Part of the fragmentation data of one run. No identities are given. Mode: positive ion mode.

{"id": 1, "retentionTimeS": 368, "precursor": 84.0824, "mz_array": [41.041,42.038,43.058,68.050], "intensity_array": [31,100,14,4]}

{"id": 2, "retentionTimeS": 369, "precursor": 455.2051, "mz_array": [137.061,167.068,205.089,205.128,231.061,321.125,339.124,353.135,381.123,437.185], "intensity_array": [32,42,30,54,31,25,25,45,100,29]}

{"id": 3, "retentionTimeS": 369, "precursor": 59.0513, "mz_array": [41.042,42.015,42.897,43.021,59.052], "intensity_array": [8,12,6,100,4]}

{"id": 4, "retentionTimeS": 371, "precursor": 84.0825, "mz_array": [41.042,42.036,43.057,57.937], "intensity_array": [25,100,13,4]}

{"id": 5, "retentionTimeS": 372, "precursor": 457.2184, "mz_array": [121.067,137.067,149.058,151.078,203.107,205.127,327.082,345.093,383.155,411.148], "intensity_array": [30,38,36,36,34,31,73,27,100,55]}

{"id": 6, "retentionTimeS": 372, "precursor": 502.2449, "mz_array": [137.058,161.060,199.074,259.084,276.079,291.099,292.110,323.128,383.155,439.332], "intensity_array": [39,47,16,33,14,100,25,70,32,22]}

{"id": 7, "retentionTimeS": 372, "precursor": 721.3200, "mz_array": [215.077,339.119,424.188,467.158,499.158,601.231,721.327], "intensity_array": [33,15,35,18,100,10,23]}

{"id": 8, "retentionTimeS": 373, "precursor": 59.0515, "mz_array": [42.013,43.021,53.005], "intensity_array": [12,100,7]}

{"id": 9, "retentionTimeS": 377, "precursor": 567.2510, "mz_array": [107.053,323.134], "intensity_array": [19,100]}

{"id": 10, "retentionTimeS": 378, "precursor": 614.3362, "mz_array": [509.278,527.306,527.347,573.309,591.317], "intensity_array": [20,46,5,100,15]}

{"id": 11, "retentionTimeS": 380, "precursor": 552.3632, "mz_array": [107.052,133.067,145.065,147.083,163.076,177.093,193.088,265.127,343.153,511.334], "intensity_array": [39,28,67,20,84,22,31,24,34,100]}

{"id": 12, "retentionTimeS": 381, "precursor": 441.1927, "mz_array": [153.020,165.023,195.111,207.105,215.110,349.103,367.122,423.178,423.367,423.404], "intensity_array": [39,8,18,18,14,100,85,32,19,77]}

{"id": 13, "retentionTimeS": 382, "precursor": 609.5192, "mz_array": [261.235,277.216,278.247,279.251,294.243,296.258,316.223,316.240,355.065,424.364], "intensity_array": [36,25,34,44,58,58,100,20,64,23]}

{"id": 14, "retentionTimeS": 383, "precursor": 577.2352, "mz_array": [205.068,254.117,278.253,294.075,324.132,503.258,531.214,531.236,531.267,542.341], "intensity_array": [14,15,4,8,20,11,100,19,17,11]}

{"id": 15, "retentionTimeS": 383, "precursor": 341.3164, "mz_array": [46.066,81.069,95.086,109.100,149.133,152.064,161.130,181.123,243.212,261.215], "intensity_array": [28,47,31,46,29,29,30,32,100,66]}

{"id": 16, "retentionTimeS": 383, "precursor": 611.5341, "mz_array": [123.116,243.201,243.212,261.227,278.245,298.262,298.272,316.227,316.289,357.072], "intensity_array": [4,25,12,5,22,21,10,100,7,11]}

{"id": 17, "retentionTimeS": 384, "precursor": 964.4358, "mz_array": [155.070,241.106,327.139,345.150,413.176,499.215,585.249,671.292,947.407,964.434], "intensity_array": [17,10,12,4,7,5,6,4,6,100]}

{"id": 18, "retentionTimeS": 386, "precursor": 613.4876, "mz_array": [107.051,133.065,316.222,317.220,318.240,335.227,357.063,517.271], "intensity_array": [5,7,5,5,100,10,5,5]}

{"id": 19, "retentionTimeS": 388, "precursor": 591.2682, "mz_array": [83.049,227.091,245.104,261.218,278.247,327.145,349.110,409.128,428.149,556.343], "intensity_array": [100,74,71,24,25,34,41,72,39,22]}

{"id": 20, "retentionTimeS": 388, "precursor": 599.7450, "mz_array": [83.050,97.030,227.092,281.070,327.145,349.131,365.095,425.116,499.669,529.182], "intensity_array": [100,15,48,15,42,20,15,15,27,20]}

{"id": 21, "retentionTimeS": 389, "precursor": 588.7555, "mz_array": [55.057,83.051,97.029,209.081,227.092,245.102,294.253,327.147,471.189,489.175], "intensity_array": [23,100,12,14,89,52,11,68,19,12]}

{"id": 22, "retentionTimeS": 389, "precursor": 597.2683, "mz_array": [83.050,101.061,127.038,209.080,227.092,245.103,309.135,327.145,471.189,489.201], "intensity_array": [96,17,11,20,100,68,14,81,13,37]}

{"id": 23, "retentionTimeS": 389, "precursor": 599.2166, "mz_array": [83.050,97.028,227.092,281.071,336.098,399.113,425.114,499.166,499.664,599.216], "intensity_array": [47,10,24,11,15,25,23,35,10,100]}

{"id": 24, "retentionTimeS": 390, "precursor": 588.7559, "mz_array": [83.050,101.060,127.041,209.083,227.091,245.101,309.132,327.148,453.172,489.193], "intensity_array": [97,15,11,23,100,49,13,40,12,39]}

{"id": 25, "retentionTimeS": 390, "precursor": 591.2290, "mz_array": [83.050,209.079,227.092,245.102,278.248,291.109,327.144,349.111,409.134,591.224], "intensity_array": [79,38,81,49,23,33,42,28,100,55]}

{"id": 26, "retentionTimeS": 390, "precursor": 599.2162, "mz_array": [83.051,227.091,235.028,327.145,336.098,399.111,425.112,499.164,499.667,599.217], "intensity_array": [42,18,10,15,12,19,27,37,9,100]}

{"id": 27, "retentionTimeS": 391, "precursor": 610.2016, "mz_array": [221.084,266.994,267.001,281.031,295.249,315.197,316.229,355.072,400.982,415.043], "intensity_array": [38,10,12,7,13,8,11,100,9,12]}

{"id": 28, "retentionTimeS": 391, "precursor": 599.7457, "mz_array": [83.050,97.030,101.061,227.090,327.145,399.114,425.113,426.112,499.663,529.184], "intensity_array": [100,17,15,69,48,18,16,17,37,21]}

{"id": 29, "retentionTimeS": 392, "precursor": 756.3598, "mz_array": [245.105,315.203,316.236,425.113,499.156,499.660,599.208,599.231,599.721,703.398], "intensity_array": [12,21,14,24,26,13,57,38,100,31]}

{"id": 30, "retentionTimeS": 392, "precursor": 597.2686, "mz_array": [83.051,101.061,127.039,209.081,227.091,245.102,309.132,327.144,471.185,489.197], "intensity_array": [100,16,14,22,94,72,19,85,13,32]}

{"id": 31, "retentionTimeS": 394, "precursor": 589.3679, "mz_array": [83.047,135.117,170.118,277.217,278.246,279.160,294.243,301.155,327.140,589.376], "intensity_array": [23,12,13,73,19,73,100,13,18,18]}

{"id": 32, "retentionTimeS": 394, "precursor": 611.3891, "mz_array": [298.276,312.229,316.221,355.060,356.074,397.272,416.029,470.300,498.301,512.330], "intensity_array": [5,7,100,13,33,8,8,6,9,14]}

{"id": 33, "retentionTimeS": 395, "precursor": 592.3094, "mz_array": [131.048,163.077,179.070,209.080,293.137,316.222,321.116,423.175,455.209,557.374], "intensity_array": [56,39,44,100,53,30,65,33,50,30]}

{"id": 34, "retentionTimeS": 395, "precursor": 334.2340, "mz_array": [80.053,81.071,207.034,208.037,209.025,209.036,223.062,225.053,283.041,283.053], "intensity_array": [17,13,100,47,30,93,55,31,8,39]}

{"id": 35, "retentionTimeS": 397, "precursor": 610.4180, "mz_array": [263.238,267.001,280.265,281.058,317.227,326.965,355.067,356.076,437.347,455.346], "intensity_array": [36,27,100,17,20,17,42,15,66,13]}

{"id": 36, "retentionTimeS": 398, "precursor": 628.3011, "mz_array": [280.260,316.228,318.237,331.136,331.183,335.220,582.295,582.320,587.276,611.382], "intensity_array": [36,30,59,10,14,21,100,25,21,21]}

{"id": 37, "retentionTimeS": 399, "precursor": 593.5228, "mz_array": [135.118,163.152,243.216,245.229,263.234,278.245,279.236,280.262,281.267,296.257], "intensity_array": [13,13,15,22,30,26,74,85,12,100]}

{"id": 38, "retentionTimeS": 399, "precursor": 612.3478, "mz_array": [145.061,163.076,177.092,223.135,253.128,320.257,334.244,357.065,525.295,571.285], "intensity_array": [20,19,13,16,13,27,13,30,47,100]}

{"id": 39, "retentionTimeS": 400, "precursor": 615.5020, "mz_array": [316.227,318.239,320.257,555.315,555.344], "intensity_array": [8,100,34,21,8]}

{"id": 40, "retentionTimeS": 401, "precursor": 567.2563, "mz_array": [131.050,133.065,147.041,161.061,163.074,185.058,253.215,280.265,509.329,567.250], "intensity_array": [33,5,6,10,13,6,16,16,7,100]}

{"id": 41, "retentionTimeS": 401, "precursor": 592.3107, "mz_array": [181.073,191.070,209.083,293.136,294.241,295.246,296.250,297.262,557.374,575.301], "intensity_array": [27,59,100,59,65,65,23,40,47,32]}

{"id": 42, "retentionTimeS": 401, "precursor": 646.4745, "mz_array": [89.060,133.088,171.172,177.121,290.260,290.275,320.258,628.498,629.456,646.469], "intensity_array": [9,20,11,12,22,61,16,16,58,100]}

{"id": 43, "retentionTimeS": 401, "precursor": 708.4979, "mz_array": [199.143,397.281,411.272,552.406,595.412,609.416,680.482,691.419,708.505], "intensity_array": [11,13,19,11,4,8,13,8,100]}

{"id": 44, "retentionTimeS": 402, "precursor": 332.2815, "mz_array": [67.055,69.075,81.073,123.083,223.070,243.216,279.230,291.180,302.173,317.194], "intensity_array": [32,22,50,22,39,30,44,100,34,23]}

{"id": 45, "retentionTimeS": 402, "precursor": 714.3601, "mz_array": [107.049,121.068,163.076,193.091,251.110,267.165,307.131,318.240,580.349,714.368], "intensity_array": [13,8,17,10,26,13,14,7,16,100]}

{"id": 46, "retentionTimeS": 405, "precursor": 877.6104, "mz_array": [580.346,581.344,582.359], "intensity_array": [100,13,21]}

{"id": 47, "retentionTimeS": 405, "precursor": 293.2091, "mz_array": [67.057,79.058,81.037,81.073,95.053,109.062,109.101,145.100,275.190,293.206], "intensity_array": [8,24,10,7,11,27,16,5,6,100]}

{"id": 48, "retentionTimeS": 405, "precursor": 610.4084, "mz_array": [147.069,245.228,263.241,279.231,280.263,281.050,281.064,296.259,317.229,355.069], "intensity_array": [13,32,23,21,100,28,14,30,18,43]}

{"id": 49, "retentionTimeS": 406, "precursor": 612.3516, "mz_array": [107.049,133.067,147.081,163.075,181.087,223.136,245.228,280.263,317.229,355.089], "intensity_array": [64,76,58,71,60,89,82,58,100,44]}

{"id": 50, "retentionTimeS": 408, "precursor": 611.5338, "mz_array": [245.226,263.236,279.225,280.261,281.264,296.259,314.278,316.227,318.238,356.076], "intensity_array": [18,32,18,89,21,21,13,70,100,11]}

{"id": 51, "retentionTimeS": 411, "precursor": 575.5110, "mz_array": [173.137,245.225,261.217,263.237,278.248,280.264,296.258,332.199,413.135,558.356], "intensity_array": [12,18,31,34,52,100,17,14,12,31]}

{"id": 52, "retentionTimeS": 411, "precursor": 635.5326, "mz_array": [245.221,263.236,280.263,303.226,320.250,320.263,321.248,338.237,338.270,340.307], "intensity_array": [13,27,100,13,14,20,74,16,95,8]}

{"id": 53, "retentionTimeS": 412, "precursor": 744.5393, "mz_array": [163.153,245.222,263.235,280.261,320.260,415.327,433.329,673.479,691.412,709.399], "intensity_array": [11,11,22,100,17,9,14,11,19,11]}

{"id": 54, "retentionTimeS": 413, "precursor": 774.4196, "mz_array": [296.257,318.246,320.255,477.290,479.243,721.510,739.368,739.529,757.361,774.418], "intensity_array": [24,20,21,33,17,16,17,17,38,100]}

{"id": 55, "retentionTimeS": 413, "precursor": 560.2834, "mz_array": [147.119,161.052,179.068,262.266,279.124,318.245,339.119,440.157,441.169,560.283], "intensity_array": [12,28,13,16,100,36,68,21,28,55]}

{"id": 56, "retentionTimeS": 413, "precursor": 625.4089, "mz_array": [199.180,279.228,279.237,280.267,293.214,296.257,326.239,399.238,467.299,512.314], "intensity_array": [14,16,9,15,7,100,6,11,9,9]}

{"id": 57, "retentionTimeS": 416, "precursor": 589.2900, "mz_array": [120.045,187.151,189.167,279.233,294.244,296.260,315.196,452.245,572.401,589.284], "intensity_array": [62,20,53,25,34,47,32,100,26,61]}

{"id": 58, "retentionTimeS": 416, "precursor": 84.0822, "mz_array": [41.041,42.037,43.057,57.936], "intensity_array": [25,100,14,5]}

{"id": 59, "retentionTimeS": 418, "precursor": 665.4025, "mz_array": [177.054,189.164,195.066,201.163,389.327,407.330,409.309,435.324,453.335,665.397], "intensity_array": [69,16,32,14,29,31,46,100,58,54]}

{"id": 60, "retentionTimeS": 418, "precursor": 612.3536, "mz_array": [145.065,163.073,198.184,245.222,263.247,267.003,280.259,318.244,325.143,334.213], "intensity_array": [55,18,16,25,30,28,100,68,19,61]}

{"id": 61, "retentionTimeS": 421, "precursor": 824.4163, "mz_array": [253.084,280.263,285.111,291.100,323.127,359.126,483.178,585.232,585.258,687.316], "intensity_array": [52,34,100,23,63,20,95,26,46,84]}

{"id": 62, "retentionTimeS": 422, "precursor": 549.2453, "mz_array": [137.061,161.060,199.075,260.082,263.105,291.101,323.127,345.102,447.174,549.238], "intensity_array": [25,28,30,25,19,100,75,33,34,68]}

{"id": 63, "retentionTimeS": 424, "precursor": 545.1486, "mz_array": [161.062,291.099,292.104,323.127,324.134,488.144,500.132,516.134,528.147,545.147], "intensity_array": [15,20,27,18,33,17,11,9,13,100]}

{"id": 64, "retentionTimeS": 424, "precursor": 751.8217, "mz_array": [69.034,155.071,281.096,297.063,367.145,487.148,711.277,734.422,743.308,751.813], "intensity_array": [47,51,42,36,16,23,39,23,17,100]}

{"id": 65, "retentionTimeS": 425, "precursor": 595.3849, "mz_array": [95.086,135.118,245.225,263.238,279.233,280.262,296.255,297.259,298.266,595.391], "intensity_array": [4,4,19,29,4,100,7,5,7,6]}

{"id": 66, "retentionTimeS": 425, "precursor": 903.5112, "mz_array": [595.322,606.372,606.429,606.459,868.486,868.526,886.420,886.456,886.482,886.529], "intensity_array": [10,10,25,10,15,9,9,49,100,58]}

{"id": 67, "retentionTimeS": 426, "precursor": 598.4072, "mz_array": [193.085,281.270,282.274,301.141,320.255,381.207,399.210], "intensity_array": [8,12,13,10,100,4,4]}

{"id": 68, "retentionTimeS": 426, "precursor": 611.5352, "mz_array": [109.102,141.127,245.230,263.235,279.233,280.229,280.264,281.263,296.258,297.261], "intensity_array": [10,10,27,18,11,9,100,20,57,49]}

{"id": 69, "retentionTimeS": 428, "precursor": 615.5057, "mz_array": [318.240,319.245,320.254], "intensity_array": [100,11,10]}

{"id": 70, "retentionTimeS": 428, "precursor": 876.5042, "mz_array": [161.061,193.085,318.242,581.268], "intensity_array": [4,12,71,100]}

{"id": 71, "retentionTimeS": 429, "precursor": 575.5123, "mz_array": [161.061,163.074,179.071,193.088,279.233,280.259,291.098,296.257,297.274,318.241], "intensity_array": [30,15,42,100,50,16,53,95,17,21]}

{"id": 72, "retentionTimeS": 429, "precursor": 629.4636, "mz_array": [280.273,281.259,318.237,334.212], "intensity_array": [8,6,100,73]}

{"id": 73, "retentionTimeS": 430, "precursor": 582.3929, "mz_array": [133.065,161.061,162.071,163.075,167.116,168.142,193.089,194.086,195.109,296.250], "intensity_array": [22,35,36,45,30,48,100,84,52,40]}

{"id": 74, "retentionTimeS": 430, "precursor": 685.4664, "mz_array": [213.163,227.175,279.235,281.226,296.260,390.224,390.302,586.405,667.382,685.458], "intensity_array": [8,12,12,7,100,17,9,16,10,62]}

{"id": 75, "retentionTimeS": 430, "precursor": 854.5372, "mz_array": [161.061,193.085,247.144,279.225,296.257,323.129,351.095,557.237,559.299,819.481], "intensity_array": [8,12,6,15,100,5,5,6,6,10]}

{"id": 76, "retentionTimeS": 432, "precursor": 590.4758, "mz_array": [86.100,195.133,261.221,277.214,279.235,296.262,308.195,534.350,573.278,573.299], "intensity_array": [10,9,18,19,47,100,23,15,17,19]}

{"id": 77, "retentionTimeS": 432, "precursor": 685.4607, "mz_array": [95.088,278.245,279.231,296.260,373.181,373.201,390.223,390.243,572.390,667.595], "intensity_array": [12,12,20,100,17,8,8,8,10,18]}

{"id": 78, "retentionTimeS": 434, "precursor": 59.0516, "mz_array": [41.043,42.014,43.022,44.028,59.051], "intensity_array": [6,17,100,9,14]}

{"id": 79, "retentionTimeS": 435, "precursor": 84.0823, "mz_array": [41.041,42.037,43.056,57.935], "intensity_array": [32,100,14,7]}

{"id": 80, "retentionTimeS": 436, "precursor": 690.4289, "mz_array": [181.096,296.279,318.240,393.256,393.339,394.274,395.182,395.271], "intensity_array": [5,9,67,13,5,8,100,13]}

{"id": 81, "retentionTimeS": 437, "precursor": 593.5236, "mz_array": [127.113,169.126,233.230,243.215,261.224,279.233,296.260,297.264,298.273], "intensity_array": [5,5,11,5,7,33,100,5,7]}

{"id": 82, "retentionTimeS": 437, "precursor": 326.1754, "mz_array": [72.045,98.985,105.070,255.127,268.099,268.121,283.110,296.121,310.145,326.171], "intensity_array": [1,9,4,8,9,3,13,16,15,100]}

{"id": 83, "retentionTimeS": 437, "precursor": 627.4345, "mz_array": [280.265,296.253,297.261,298.273,330.169,330.337,331.341,332.340,609.342], "intensity_array": [11,6,7,4,9,100,14,5,23]}

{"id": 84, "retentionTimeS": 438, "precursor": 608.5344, "mz_array": [233.225,261.221,279.233,296.259,297.262,405.313], "intensity_array": [9,6,17,100,4,4]}

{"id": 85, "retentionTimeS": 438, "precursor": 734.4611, "mz_array": [279.229,296.258,318.241,383.145,383.167,439.207,439.240,439.308,621.438,717.336], "intensity_array": [28,100,23,37,15,39,16,16,19,25]}

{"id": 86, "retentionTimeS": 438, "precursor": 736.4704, "mz_array": [233.081,280.265,298.266,298.285,383.138,439.206,451.274,681.265,683.499,736.475], "intensity_array": [8,21,16,15,35,100,7,12,9,18]}

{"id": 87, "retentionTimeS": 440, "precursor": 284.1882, "mz_array": [57.070,73.029], "intensity_array": [29,100]}

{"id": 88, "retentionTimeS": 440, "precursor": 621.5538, "mz_array": [119.085,215.178,233.229,261.222,279.235,296.259,297.282,308.291,324.292,603.378], "intensity_array": [13,6,25,15,29,100,14,21,18,37]}

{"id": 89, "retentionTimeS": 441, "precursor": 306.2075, "mz_array": [123.031,136.039,148.037,150.054,154.049,162.053,168.062,176.069,182.081,196.097], "intensity_array": [27,54,18,29,100,36,51,15,20,30]}

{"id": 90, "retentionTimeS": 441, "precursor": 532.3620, "mz_array": [86.094,95.089,189.165,195.039,269.189,373.297,391.295,479.322,491.303,497.320], "intensity_array": [14,15,21,29,17,100,10,11,23,23]}

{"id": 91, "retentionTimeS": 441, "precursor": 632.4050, "mz_array": [95.085,105.067,298.280,307.208,320.255,335.128,335.184,335.220,337.210,597.387], "intensity_array": [7,12,20,20,87,100,28,97,28,46]}

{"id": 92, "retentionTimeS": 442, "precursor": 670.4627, "mz_array": [111.114,179.180,245.222,263.227,280.265,281.250,298.271,308.299,617.398,635.374], "intensity_array": [9,7,21,22,100,9,89,24,14,14]}

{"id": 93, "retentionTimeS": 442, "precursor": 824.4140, "mz_array": [161.059,280.261,337.100,339.125,441.192,483.189,585.258,603.256,807.351,824.407], "intensity_array": [29,41,24,18,100,22,52,73,37,57]}

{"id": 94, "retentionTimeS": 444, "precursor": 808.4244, "mz_array": [175.158,291.100,323.130,425.191,425.219,439.230,511.312,721.457,791.495,808.419], "intensity_array": [5,22,100,36,8,7,8,47,10,7]}

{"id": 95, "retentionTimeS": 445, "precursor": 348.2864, "mz_array": [80.049,91.053,105.069,107.045,121.062,133.063,145.063,163.075,181.082,348.282], "intensity_array": [3,5,18,14,7,22,3,15,24,100]}

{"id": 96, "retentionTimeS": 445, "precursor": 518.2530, "mz_array": [80.050,205.118,219.070,233.073,233.087,383.135,383.148,439.196,439.212,483.295], "intensity_array": [100,33,30,17,12,13,78,19,17,8]}

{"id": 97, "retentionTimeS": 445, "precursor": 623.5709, "mz_array": [95.086,184.163,245.231,263.238,273.260,280.266,281.247,291.265,298.275,308.298], "intensity_array": [10,11,22,46,10,29,20,19,94,100]}

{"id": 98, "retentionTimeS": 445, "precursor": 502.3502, "mz_array": [95.085,135.121,149.135,185.137,245.194,297.223,393.329,421.321,439.329,467.309], "intensity_array": [23,18,24,27,37,27,24,24,100,64]}

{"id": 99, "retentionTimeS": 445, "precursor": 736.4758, "mz_array": [200.167,203.106,205.120,245.225,263.234,280.261,281.243,298.271,383.149,439.211], "intensity_array": [14,18,14,19,30,49,35,81,89,100]}

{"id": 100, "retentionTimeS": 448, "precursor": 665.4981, "mz_array": [95.090,227.171,295.253,326.253,384.340,408.313,411.340,439.335,552.438,665.502], "intensity_array": [6,7,8,13,13,10,13,10,15,100]}

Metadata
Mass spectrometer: TripleTOF 5600
Sample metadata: method: positive mode, TripleTOF 5600; run type: pooled QC
Study: Nitrogen deposition soil samples
